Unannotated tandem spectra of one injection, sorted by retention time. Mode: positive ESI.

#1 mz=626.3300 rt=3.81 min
116.0399   9
183.1269   53
206.0360   12
211.1243   41
273.1200   100
274.1231   18
301.1166   57
302.1199   11
326.1960   14
398.1744   15

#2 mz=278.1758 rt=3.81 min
91.0198   39
105.0375   50
117.0391   60
155.0596   36
179.0622   37
191.0639   100
205.0804   57
218.0898   66
233.1143   82
278.1753   36

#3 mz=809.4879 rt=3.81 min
229.1367   4
245.1086   5
342.1700   7
360.1825   8
376.2145   11
473.2714   100
474.2747   32
475.2776   6
572.3410   4
751.4364   5

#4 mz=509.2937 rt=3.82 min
70.0263   56
116.0396   37
156.0763   26
183.1264   27
206.0358   20
229.1366   25
273.1203   92
281.1352   100
282.1397   19
301.1163   18

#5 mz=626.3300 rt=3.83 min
183.1268   53
206.0359   14
211.1243   40
229.1366   11
273.1200   100
274.1229   17
301.1168   53
326.1960   12
398.1748   13
623.0320   13

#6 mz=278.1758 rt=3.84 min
91.0195   47
105.0376   55
117.0394   62
191.0640   100
203.0649   32
204.0725   33
205.0808   58
218.0897   63
233.1143   72
278.1754   33

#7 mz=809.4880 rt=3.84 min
229.1365   12
244.1113   6
245.1081   6
326.1964   6
342.1703   8
360.1830   10
376.2149   11
473.2718   100
474.2752   32
475.2779   6

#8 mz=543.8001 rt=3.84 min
70.0265   30
116.0401   86
229.1368   100
233.1214   32
252.0618   25
261.1197   27
268.0916   17
296.0915   24
358.1794   15
473.2671   16

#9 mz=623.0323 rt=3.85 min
183.1266   54
211.1243   39
229.1365   30
273.1201   100
301.1168   54
326.1953   19
477.9845   28
540.0038   78
558.0140   24
623.0322   77

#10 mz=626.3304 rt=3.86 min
70.0265   16
116.0399   14
183.1270   57
211.1246   38
229.1368   35
273.1201   92
274.1238   14
301.1169   40
623.0322   100
624.0341   20

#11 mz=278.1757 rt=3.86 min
91.0194   32
105.0377   53
117.0390   63
178.0553   37
191.0636   100
203.0660   34
205.0806   59
218.0900   59
233.1139   71
278.1761   35

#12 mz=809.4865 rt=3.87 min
229.1368   26
244.1124   100
245.1108   18
326.1950   15
352.1914   15
473.2714   79
474.2769   24
548.3207   46
791.4492   75
792.4516   34

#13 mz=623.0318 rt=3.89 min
331.9440   14
393.9629   23
413.9704   14
415.9651   16
455.9823   21
475.9888   23
477.9847   39
540.0038   100
558.0153   32
623.0314   95

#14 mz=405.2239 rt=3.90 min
70.0270   46
130.0360   76
147.0493   77
223.1259   100
229.1158   54
239.1586   52
244.1116   90
324.1965   47
342.2098   81
348.0981   49

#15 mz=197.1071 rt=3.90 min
70.0264   37
72.0412   13
98.0269   45
124.0820   54
141.1113   14
153.0384   14
154.0481   100
155.0496   10
169.1097   35
197.1076   41

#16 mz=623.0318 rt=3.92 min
331.9420   11
393.9632   24
413.9702   12
415.9656   12
455.9822   18
475.9896   23
477.9846   41
540.0040   100
558.0145   31
623.0320   95

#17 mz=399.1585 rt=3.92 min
167.0360   12
185.0488   26
186.0518   4
195.0342   6
213.0461   18
214.0494   3
248.1018   13
249.1040   3
266.1135   100
267.1165   22

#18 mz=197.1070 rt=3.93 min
70.0266   37
72.0431   15
98.0268   32
98.9427   17
100.0439   11
124.0827   43
153.0407   15
154.0480   100
169.1092   34
197.1084   32

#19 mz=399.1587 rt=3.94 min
167.0363   16
185.0487   35
186.0512   6
195.0342   8
213.0465   23
214.0495   3
248.1019   15
249.1026   3
266.1134   100
267.1164   21

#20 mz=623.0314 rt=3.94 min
331.9432   11
393.9627   20
413.9701   16
415.9650   14
455.9830   19
475.9885   20
477.9848   37
540.0033   100
558.0154   32
623.0311   99

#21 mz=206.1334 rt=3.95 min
77.0023   2
79.0172   13
92.9872   3
95.0153   3
103.0210   11
105.0376   100
106.0407   9
148.9860   2
153.0737   2
166.9997   2

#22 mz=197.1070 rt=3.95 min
70.0265   46
72.0427   22
98.0261   74
100.0412   24
124.0825   45
141.1106   36
153.0415   21
154.0473   100
169.1092   28
197.1079   45

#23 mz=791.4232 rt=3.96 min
183.1267   27
211.1240   11
229.1369   100
230.1409   12
325.1292   67
326.1331   12
353.1259   60
354.1292   13
439.2852   15
450.1837   14

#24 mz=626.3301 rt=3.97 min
183.1269   80
188.0237   17
206.0357   22
211.1244   57
273.1201   100
274.1233   16
301.1168   64
326.1963   16
398.1743   20
623.0321   21

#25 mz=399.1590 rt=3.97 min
167.0360   11
185.0486   28
186.0519   5
195.0337   7
213.0462   21
248.1016   16
258.0470   4
266.1132   100
267.1164   19
325.1306   7

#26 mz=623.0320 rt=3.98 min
183.1269   77
188.0235   16
206.0358   20
211.1244   53
273.1201   100
301.1170   62
326.1962   15
398.1748   20
540.0037   29
623.0316   28

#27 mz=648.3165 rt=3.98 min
229.1362   7
244.1124   3
251.1216   3
348.1789   6
438.1702   8
505.2502   7
506.2516   3
551.2565   23
552.2612   7
648.3118   100

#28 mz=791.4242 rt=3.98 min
183.1270   27
211.1240   18
229.1367   100
230.1393   12
325.1293   63
326.1327   10
353.1264   52
439.2833   14
450.1829   12
563.2704   10

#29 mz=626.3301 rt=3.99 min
116.0399   15
183.1268   77
188.0238   19
206.0361   24
211.1245   50
273.1201   100
274.1232   17
301.1171   57
398.1745   17
623.0317   16

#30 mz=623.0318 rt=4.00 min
183.1267   74
188.0235   16
206.0359   20
211.1245   51
273.1200   100
301.1170   61
398.1747   19
477.9848   16
540.0038   45
623.0317   45

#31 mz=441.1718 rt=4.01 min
167.0362   14
185.0490   36
195.0340   8
213.0464   29
266.1135   62
267.1172   16
280.1301   100
281.1330   20
296.0896   11
308.1280   7

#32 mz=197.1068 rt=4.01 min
70.0264   25
98.0269   54
99.0297   7
124.0823   49
126.0060   9
141.1105   13
153.0396   14
154.0478   100
169.1096   28
197.1046   44

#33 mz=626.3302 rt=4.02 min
116.0398   15
183.1268   79
188.0233   19
206.0360   27
211.1243   50
273.1197   100
274.1230   18
301.1167   54
398.1745   16
623.0325   51

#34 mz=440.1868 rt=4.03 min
167.0359   10
185.0487   30
195.0337   7
212.0625   3
213.0469   23
266.1141   16
280.1302   100
281.1334   25
296.0893   6
308.1273   7

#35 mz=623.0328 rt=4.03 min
183.1266   36
211.1241   24
273.1199   42
301.1169   25
393.9634   21
455.9817   19
477.9850   36
540.0038   100
558.0148   29
623.0319   91

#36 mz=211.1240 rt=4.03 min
70.0265   44
86.0609   25
98.0264   39
114.0600   22
138.1003   30
154.0477   53
169.0519   100
183.1267   26
193.0550   90
211.1250   54

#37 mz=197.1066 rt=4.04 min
70.0265   54
98.0264   49
124.0822   68
137.0430   9
141.1106   13
153.0407   21
154.0477   100
155.0464   12
169.1086   45
197.1040   56

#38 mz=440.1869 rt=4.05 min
167.0355   12
185.0486   31
186.0511   3
195.0345   8
213.0460   23
214.0487   4
224.0632   4
280.1299   100
281.1328   23
308.1266   7

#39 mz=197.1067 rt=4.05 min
70.0271   50
72.0427   31
98.0262   62
100.0428   14
124.0814   56
141.1119   16
153.0434   18
154.0478   100
169.1090   29
197.1063   60

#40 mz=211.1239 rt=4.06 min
70.0260   54
98.0276   51
114.0617   19
138.0998   60
153.0409   20
154.0480   82
169.0513   100
183.1270   36
193.0550   61
211.1239   68

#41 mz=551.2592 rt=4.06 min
147.0499   5
185.0486   5
213.0464   7
244.1120   12
264.0980   6
280.1302   100
281.1336   23
292.0937   3
308.1269   32
309.1300   8

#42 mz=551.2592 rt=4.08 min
147.0499   5
185.0493   6
213.0463   8
244.1121   10
264.0980   7
280.1301   100
281.1335   23
292.0946   3
308.1270   27
309.1300   7

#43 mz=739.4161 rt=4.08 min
183.1260   19
211.1245   11
229.1366   100
230.1394   17
273.1200   65
274.1228   11
301.1170   72
302.1187   13
398.1740   29
399.1773   10

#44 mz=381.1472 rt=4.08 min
105.0008   100
106.0048   10
146.0086   12
163.0369   5
185.0499   6
209.0971   5
231.1064   20
280.1302   7
304.1059   12
381.1469   20

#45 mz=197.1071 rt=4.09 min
70.0267   39
72.0431   17
98.0265   47
124.0818   41
141.1108   10
153.0403   10
154.0476   100
169.1094   36
180.0795   9
197.1074   43

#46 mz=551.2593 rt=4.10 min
147.0502   5
185.0485   6
213.0459   8
244.1120   11
264.0981   3
280.1301   100
281.1334   22
308.1269   27
309.1289   7
549.3729   3

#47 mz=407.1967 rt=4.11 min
70.0261   2
120.0509   2
197.1084   2
211.1033   2
310.1825   2
338.1742   2
350.1268   2
351.1317   16
352.1355   4
407.1964   100

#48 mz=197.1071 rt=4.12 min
70.0263   43
72.0414   14
98.0263   48
124.0823   29
141.1126   16
153.0419   13
154.0472   100
155.0469   10
169.1084   29
197.1076   54

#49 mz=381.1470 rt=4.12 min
105.0011   100
106.0058   9
146.0081   11
209.0965   12
224.0619   8
231.1042   16
238.0767   9
280.1301   10
304.1069   12
381.1486   15

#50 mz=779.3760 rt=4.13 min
226.1002   13
229.1371   3
280.1305   77
281.1341   15
308.1272   100
309.1301   22
310.1340   2
355.1526   6
472.2349   16
473.2379   5

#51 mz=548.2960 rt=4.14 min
70.0260   25
116.0392   27
120.0504   25
141.9983   100
217.1145   20
229.1358   40
280.1305   85
436.2371   21
545.3397   49
546.3490   21

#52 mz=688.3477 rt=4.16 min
183.1266   39
211.1243   34
229.1370   10
268.0567   12
326.1960   16
335.1397   100
336.1426   22
363.1366   39
364.1383   10
460.1934   9

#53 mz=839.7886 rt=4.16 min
229.1370   51
317.2087   52
388.2485   57
459.2874   55
534.2558   46
560.3382   100
673.4276   82
728.3547   42
820.4952   49
827.4307   52

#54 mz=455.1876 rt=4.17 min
167.0362   11
185.0484   26
195.0347   6
212.0625   10
213.0464   24
280.1300   100
281.1325   24
296.0892   31
297.0926   7
308.1265   6

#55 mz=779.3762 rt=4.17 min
226.1003   9
229.1353   10
244.1145   7
280.1298   68
281.1327   14
308.1263   100
309.1290   20
360.1812   6
472.2375   16
473.2416   6

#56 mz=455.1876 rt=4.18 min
167.0358   14
185.0486   31
195.0338   9
212.0620   13
213.0463   32
280.1301   100
281.1328   26
296.0907   22
297.0917   5
308.1267   6

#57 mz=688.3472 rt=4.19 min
116.0400   12
183.1266   40
211.1249   38
229.1363   17
268.0562   14
326.1955   17
335.1399   100
336.1413   23
363.1357   46
364.1399   12

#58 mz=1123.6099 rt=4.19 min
295.1518   70
344.1715   67
392.2103   64
511.2896   40
539.2848   100
540.2864   36
583.3232   60
652.3716   82
653.3741   31
780.4301   32

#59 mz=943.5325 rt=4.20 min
140.9900   18
147.0385   16
159.0049   12
203.1593   20
229.1370   16
423.3552   100
424.3603   29
441.3660   97
442.3697   27
599.3914   18

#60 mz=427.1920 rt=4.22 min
167.0363   11
185.0487   28
186.0515   5
195.0348   8
212.0621   7
213.0464   21
262.1181   5
280.1303   100
281.1334   23
308.1265   5

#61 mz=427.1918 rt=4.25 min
167.0365   12
175.0891   9
185.0484   26
195.0338   7
212.0608   12
213.0459   19
262.1193   6
280.1300   100
281.1331   26
308.1251   5

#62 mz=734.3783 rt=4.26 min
136.0471   29
183.1270   19
217.1141   36
229.1363   100
245.1116   39
273.1188   29
301.1181   37
360.1827   25
398.1746   19
644.0099   24

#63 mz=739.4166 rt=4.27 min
70.0265   8
183.1259   17
211.1241   11
229.1364   100
230.1400   13
273.1199   27
301.1169   31
302.1197   7
398.1731   17
644.0092   12

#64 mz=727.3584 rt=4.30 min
116.0396   11
183.1265   36
211.1237   45
307.0695   11
326.1953   23
374.1523   100
375.1546   31
402.1478   44
403.1526   11
499.2047   8

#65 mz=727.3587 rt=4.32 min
116.0391   8
183.1268   41
211.1239   43
229.1366   7
307.0708   10
326.1960   20
374.1525   100
375.1554   26
402.1483   39
403.1530   10

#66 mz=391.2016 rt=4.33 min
70.0245   6
87.0672   6
101.0385   10
110.0396   12
130.9721   14
149.0695   8
167.0000   7
197.1068   11
389.2123   100
391.2030   25

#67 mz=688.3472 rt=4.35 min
116.0398   12
183.1268   63
211.1243   53
268.0569   32
326.1960   18
335.1396   100
336.1427   23
363.1360   56
364.1386   15
460.1930   12

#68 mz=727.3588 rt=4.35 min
116.0400   7
183.1268   40
211.1247   41
229.1371   7
307.0704   9
326.1956   19
374.1523   100
375.1552   25
402.1484   39
403.1514   11

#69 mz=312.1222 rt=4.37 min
140.0220   5
167.0360   75
168.0391   9
185.0486   100
186.0519   13
195.0340   11
213.0463   26
248.1016   17
266.1133   54
267.1169   8

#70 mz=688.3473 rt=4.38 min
116.0398   12
183.1266   61
211.1243   47
268.0569   29
326.1961   15
335.1396   100
336.1422   22
363.1358   58
364.1392   13
460.1920   12

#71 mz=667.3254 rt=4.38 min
185.0495   4
213.0467   6
264.0975   100
265.1009   20
292.0945   94
293.0976   22
294.1015   3
295.1518   3
360.1857   3
473.2704   8

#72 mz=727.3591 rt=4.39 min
116.0394   8
183.1268   46
211.1242   48
229.1369   7
307.0718   8
326.1949   26
374.1523   100
375.1555   28
402.1491   48
403.1519   12

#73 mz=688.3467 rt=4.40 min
116.0400   11
183.1264   67
211.1242   49
268.0565   33
326.1959   16
335.1395   100
336.1430   23
363.1356   57
364.1385   13
460.1932   10

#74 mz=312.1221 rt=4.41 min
140.0222   4
167.0362   66
168.0398   7
185.0488   100
186.0520   13
195.0337   11
213.0465   29
248.1015   19
266.1135   65
267.1167   9

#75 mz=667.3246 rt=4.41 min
217.1141   6
229.1360   5
264.0984   100
265.1019   14
292.0946   84
293.0969   20
295.1517   20
360.1816   5
376.2162   7
473.2711   28

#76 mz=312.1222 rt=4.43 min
167.0363   72
168.0391   9
181.0524   6
185.0484   100
186.0514   13
195.0335   9
213.0462   24
248.1020   14
266.1133   44
267.1161   7

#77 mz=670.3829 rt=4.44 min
70.0263   20
217.1136   17
245.1135   17
264.0989   19
292.0943   18
295.1523   72
376.2143   24
392.2123   17
473.2708   100
474.2751   36

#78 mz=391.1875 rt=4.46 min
211.0588   29
227.0547   11
318.1162   9
335.1216   22
359.1572   36
360.1629   14
374.1818   76
375.1864   23
376.1841   8
391.1864   100

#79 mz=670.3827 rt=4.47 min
183.1262   14
211.1247   14
217.1117   15
229.1340   12
245.1100   13
295.1519   28
376.2157   21
392.2092   15
473.2714   100
474.2767   27

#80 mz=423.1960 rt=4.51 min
130.9734   5
167.0362   12
185.0487   29
195.0339   6
213.0465   21
214.0475   3
224.0624   3
280.1299   100
281.1333   23
308.1267   4

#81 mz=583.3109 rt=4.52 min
116.0398   83
183.1263   38
211.1246   27
326.1962   30
437.1870   100
438.1891   23
459.2213   26
487.2162   39
488.2151   19
515.2113   38

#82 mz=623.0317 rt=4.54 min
331.9429   11
393.9622   20
413.9694   13
415.9651   13
455.9828   19
475.9892   21
477.9843   36
540.0038   100
558.0144   29
623.0306   89

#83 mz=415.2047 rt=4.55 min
91.0191   4
107.0536   10
108.0572   2
115.0228   1
117.0400   2
119.0550   100
120.0585   11
133.0359   3
135.0524   14
136.0552   2

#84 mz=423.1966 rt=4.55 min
130.9731   11
148.9859   12
167.0359   9
185.0488   23
213.0453   16
214.0478   4
280.1294   100
281.1335   18
308.1264   4
374.1530   4

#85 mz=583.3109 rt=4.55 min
116.0400   18
183.1265   11
211.1240   7
326.1947   5
437.1879   100
438.1908   22
459.2168   5
487.2143   10
488.2168   4
515.2104   8

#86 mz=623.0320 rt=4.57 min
331.9425   13
393.9630   24
413.9691   15
415.9662   14
455.9818   19
475.9897   22
477.9849   41
540.0038   100
558.0156   32
623.0315   98

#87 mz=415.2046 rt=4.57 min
91.0190   4
104.0302   2
107.0532   8
117.0385   2
119.0552   100
120.0587   12
130.9713   3
133.0375   3
135.0518   13
136.0545   2

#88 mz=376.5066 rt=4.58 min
154.9905   5
211.0586   25
212.0627   3
302.1212   5
319.1248   15
343.1626   27
344.1661   5
358.1864   100
359.1898   18
360.1866   6

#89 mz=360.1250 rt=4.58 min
130.9727   10
167.0365   71
168.0395   10
185.0484   100
186.0508   29
195.0325   14
213.0468   39
314.1178   61
315.1203   11
358.1898   11

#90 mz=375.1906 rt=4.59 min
179.0293   9
211.0591   20
302.1211   7
319.1248   12
343.1625   67
344.1658   19
358.1865   100
359.1902   29
360.1868   6
375.1901   96

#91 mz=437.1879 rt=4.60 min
289.1164   2
303.1042   3
358.1859   2
375.1912   4
397.1729   100
398.1752   24
399.1725   4
415.1848   20
435.2677   2
437.1873   80

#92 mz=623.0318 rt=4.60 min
331.9432   12
393.9630   21
413.9703   15
415.9661   13
455.9821   18
475.9897   22
477.9846   36
540.0037   100
558.0152   32
623.0317   90

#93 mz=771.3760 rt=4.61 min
375.1862   2
397.1732   100
397.2268   2
398.1765   21
399.1744   6
399.2436   2
400.2500   1
415.1830   16
416.1883   5

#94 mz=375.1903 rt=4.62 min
179.0291   8
211.0591   18
302.1205   6
319.1246   11
343.1625   61
344.1660   17
358.1867   97
359.1897   27
360.1868   6
375.1898   100

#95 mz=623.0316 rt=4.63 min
331.9440   11
393.9632   21
413.9706   15
415.9671   14
455.9830   20
475.9889   20
477.9852   38
540.0039   100
558.0149   31
623.0316   94

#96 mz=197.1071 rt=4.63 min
70.0264   36
72.0428   11
98.0263   60
111.9958   15
124.0827   66
141.1129   19
153.0395   23
154.0481   100
169.1096   44
197.1067   55

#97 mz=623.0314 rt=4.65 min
331.9427   12
393.9623   23
413.9692   13
415.9647   14
455.9822   19
475.9893   21
477.9842   38
540.0036   100
558.0141   34
623.0316   96

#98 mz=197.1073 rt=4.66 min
70.0262   53
72.0427   20
98.0261   56
124.0827   59
126.0506   8
141.1092   13
153.0397   20
154.0474   100
169.1093   36
197.1073   35

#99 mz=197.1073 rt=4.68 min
70.0265   44
72.0430   18
98.0261   40
124.0824   39
141.1101   15
153.0403   10
154.0474   100
169.1096   24
180.0790   10
197.1081   30

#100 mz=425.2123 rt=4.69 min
130.9730   32
148.9854   21
167.0357   12
185.0493   26
212.0620   13
213.0466   26
266.1128   40
267.1156   11
280.1299   100
281.1343   18

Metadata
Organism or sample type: Staphylococcus sp.
MS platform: impact HD
Study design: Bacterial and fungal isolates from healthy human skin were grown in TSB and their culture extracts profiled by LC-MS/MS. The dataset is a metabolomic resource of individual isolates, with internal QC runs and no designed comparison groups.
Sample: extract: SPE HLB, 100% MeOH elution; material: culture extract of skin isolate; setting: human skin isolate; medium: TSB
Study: Human Skin Microbiome Isolates
